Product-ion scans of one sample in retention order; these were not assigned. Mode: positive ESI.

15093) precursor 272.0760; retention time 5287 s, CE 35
174.0749 6
186.8338 6
187.9600 4
202.1369 4
203.0297 53
203.9884 100
215.1693 4
226.1151 7
230.1378 7
244.2360 7
253.2126 8
254.2085 21

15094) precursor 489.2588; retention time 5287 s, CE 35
288.3016 10
348.3076 9
359.3524 8
401.2305 19
415.1120 9
418.9460 38
425.1620 12
429.2229 17
433.3943 24
443.3421 19
444.2024 11
447.7135 12
454.2890 9
457.2445 15
470.3403 28
471.3874 100
472.4839 22
481.6889 10

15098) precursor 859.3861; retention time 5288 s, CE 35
345.1375 21
348.7144 26
441.4026 100
512.2007 27
520.1934 24
527.4060 36
556.9803 37
572.2123 29
599.3677 26
604.8188 31
697.1360 22
702.7843 18
714.2156 23
730.4382 31
778.7091 28
814.5622 26
841.6996 64
842.6951 35

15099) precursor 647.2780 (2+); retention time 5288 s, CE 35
438.3740 100

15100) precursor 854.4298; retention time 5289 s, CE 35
502.0172 23
506.6785 19
686.3517 22
694.1953 56
710.1151 25
712.4549 23
725.5305 26
726.5179 21
727.5524 39
744.5529 24
768.0742 19
780.6754 28
795.5546 29
810.9416 19
823.3196 20
825.8388 24
837.5244 100
838.6213 71

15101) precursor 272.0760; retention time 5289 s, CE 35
172.9165 9
174.0856 9
175.1073 8
183.1004 8
186.9642 19
188.1959 13
201.1818 12
203.0063 35
204.0674 100
215.0334 9
226.0636 8
229.1066 8
230.0549 7
243.0603 8
244.1927 9
253.2364 18
254.1417 40
255.1296 10

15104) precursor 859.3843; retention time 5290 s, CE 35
356.0868 6
441.3483 100
501.1371 8
536.4835 6
601.4807 6
603.5137 6
607.6241 10
631.2604 5
633.6375 7
671.6581 8
714.4356 8
800.0455 17
801.6923 6
814.3650 6
815.9173 8
831.9483 7
841.5388 25
842.4977 21

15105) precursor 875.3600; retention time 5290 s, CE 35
351.3531 11
421.3815 17
559.4098 19
592.1414 14
603.3951 14
636.3247 11
655.8408 13
666.3095 12
683.4709 16
698.2312 13
704.7413 11
749.3273 12
752.7252 14
802.8998 16
815.6619 24
840.2332 12
857.8613 100
858.7986 31

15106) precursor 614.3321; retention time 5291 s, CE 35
407.4258 23
425.3107 20
441.4211 17
448.8066 39
467.4802 36
539.5681 28
545.6083 16
550.8209 26
553.1756 15
562.1307 15
571.7619 31
581.5707 21
583.3387 20
584.7483 15
586.7978 15
595.5696 100
596.4681 93
597.3683 27

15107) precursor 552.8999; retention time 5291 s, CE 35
260.1343 14
271.0188 16
401.4534 17
404.3599 22
405.2618 73
422.6978 17
446.3140 14
467.4674 19
477.3841 14
491.1872 23
492.3247 23
493.2287 19
494.4006 14
511.9092 18
517.3544 22
534.4564 100
535.4802 82
543.8759 20

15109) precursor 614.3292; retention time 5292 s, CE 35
381.3009 18
433.2599 20
438.4027 20
452.3918 20
454.4199 24
519.5825 17
525.1484 27
545.3381 24
555.4002 37
565.4264 50
572.1996 25
578.6295 17
584.0164 22
590.9222 20
595.4404 100
596.5851 99
604.8358 44
605.4970 25

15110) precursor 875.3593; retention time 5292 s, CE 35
253.0480 17
502.3846 13
506.0947 20
636.2684 30
666.2863 22
667.5919 28
698.5306 15
725.5118 16
728.0829 10
735.3454 26
788.7894 39
810.0172 12
818.8550 15
823.3596 11
832.3259 12
843.0312 11
857.5541 100
858.5771 21

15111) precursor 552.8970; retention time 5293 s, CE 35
320.2022 15
401.1371 19
402.4077 17
403.3534 15
404.3050 22
405.2963 83
406.4384 17
407.4555 15
411.3691 57
422.2480 12
423.2480 15
477.4209 19
493.4997 13
507.7076 14
517.3952 19
521.1022 13
534.3783 100
535.3375 60

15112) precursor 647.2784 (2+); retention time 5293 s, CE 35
429.4980 4
438.3661 100
518.4861 5

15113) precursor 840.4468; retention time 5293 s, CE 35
334.2820 16
447.5096 10
576.4466 5
598.3602 100
821.9412 6

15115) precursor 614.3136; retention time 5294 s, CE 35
311.2898 32
350.9072 18
385.3359 22
441.1351 28
483.1874 28
510.5357 16
529.4682 15
540.6863 18
553.4922 47
554.6595 21
565.5406 25
567.7590 25
579.4180 20
581.5478 23
585.5901 16
595.4567 100
596.4708 91
597.3774 22

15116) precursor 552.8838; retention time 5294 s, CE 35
366.3304 17
395.0826 17
401.3930 46
404.3311 16
405.2876 58
411.3550 61
437.3562 14
438.5087 34
449.4147 16
465.6710 16
491.3344 23
492.3408 24
493.4841 47
508.7642 20
521.4948 34
534.3609 97
535.3724 100
543.4960 15

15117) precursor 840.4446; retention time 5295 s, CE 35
334.2358 20
346.3085 5
447.4176 13
576.2776 7
597.9053 8
598.5106 100
822.6243 5

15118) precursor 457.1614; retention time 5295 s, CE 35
263.2353 37
276.3026 15
279.2184 14
331.1971 16
369.2793 18
379.2545 14
393.4658 17
394.3867 13
403.3042 84
404.3140 24
412.2339 14
421.2131 95
422.4050 31
428.4459 14
429.5135 18
439.3352 100
440.4283 36
448.8109 13

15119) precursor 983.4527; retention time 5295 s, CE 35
402.3363 4
473.3599 6
493.4210 11
544.2294 6
562.3321 28
691.3661 16
818.5127 40
836.4596 52
853.8949 5
854.5601 12
907.7140 4
921.6188 6
947.6133 5
964.7578 19
965.6082 100

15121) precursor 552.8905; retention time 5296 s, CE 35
289.2748 14
391.4188 27
404.3458 26
405.3087 98
406.1479 17
411.3611 100
418.8080 24
479.5020 18
480.5253 14
492.3458 15
493.4615 32
495.3685 17
506.4179 18
516.6032 35
520.2790 14
534.2862 92
535.5081 94
536.5089 17

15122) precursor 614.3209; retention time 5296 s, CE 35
307.0146 14
359.3688 18
369.3622 14
409.3575 16
425.1548 14
478.1379 14
517.4367 24
540.0172 14
545.7327 20
555.4261 17
556.4560 16
567.4914 19
581.5934 19
582.5721 18
583.2281 17
595.5563 94
596.6626 100
597.6508 20

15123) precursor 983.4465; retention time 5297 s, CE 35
285.9529 4
318.2293 8
473.4940 6
475.3160 7
493.2710 5
544.2047 8
562.2776 45
689.2853 5
691.3119 21
723.5824 5
818.4508 48
836.0309 7
836.6617 61
853.7948 10
854.5612 13
921.7275 9
964.8099 27
965.5149 100

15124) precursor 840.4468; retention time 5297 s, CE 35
334.1656 11
346.4040 4
447.4982 11
576.3676 6
598.3310 100
821.3943 4
822.4763 10

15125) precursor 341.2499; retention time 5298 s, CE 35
120.9929 4
135.1220 6
247.2433 9
299.2502 6
305.2256 5
323.2750 100

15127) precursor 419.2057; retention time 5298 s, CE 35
150.9265 12
168.9324 5
231.1042 19
255.0302 4
401.2318 100

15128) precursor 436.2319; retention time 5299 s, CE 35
267.0420 7
401.2154 23
417.3325 7
418.9410 100

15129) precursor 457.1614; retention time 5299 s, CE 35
215.2000 11
263.1870 34
274.2539 12
275.1409 14
297.1662 10
299.2128 9
327.2582 15
383.3834 9
393.4253 12
397.6729 11
403.3026 100
409.6820 9
421.2389 94
427.4451 27
428.5142 13
438.3387 45
439.3036 96
448.1738 11

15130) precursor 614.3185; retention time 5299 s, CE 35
307.3146 21
326.7033 12
367.2493 15
397.1360 13
417.3495 12
447.6546 13
490.3897 12
539.2923 19
553.4069 16
554.9926 14
557.7077 15
565.5476 17
570.4573 19
578.3731 17
581.9996 12
595.4666 47
596.3868 100
597.4916 33

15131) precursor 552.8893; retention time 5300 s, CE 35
308.8046 16
338.0977 20
351.1766 15
353.3088 22
380.3121 20
402.3779 25
404.4556 27
405.3482 50
411.3745 100
423.3785 30
495.4565 22
507.4507 21
517.5295 16
518.1954 15
534.4534 95
535.4969 90
543.2486 31
544.1232 17

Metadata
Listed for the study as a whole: Petroselinum crispum, blank sample
Mass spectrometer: LTQ-FT (Thermo Fisher Scientific)
Sample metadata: organism: Petroselinum crispum; treatment: cultivation shelf grown; cultivar: Paramount; tissue: root
Dataset: LC-MS analysis of parsley
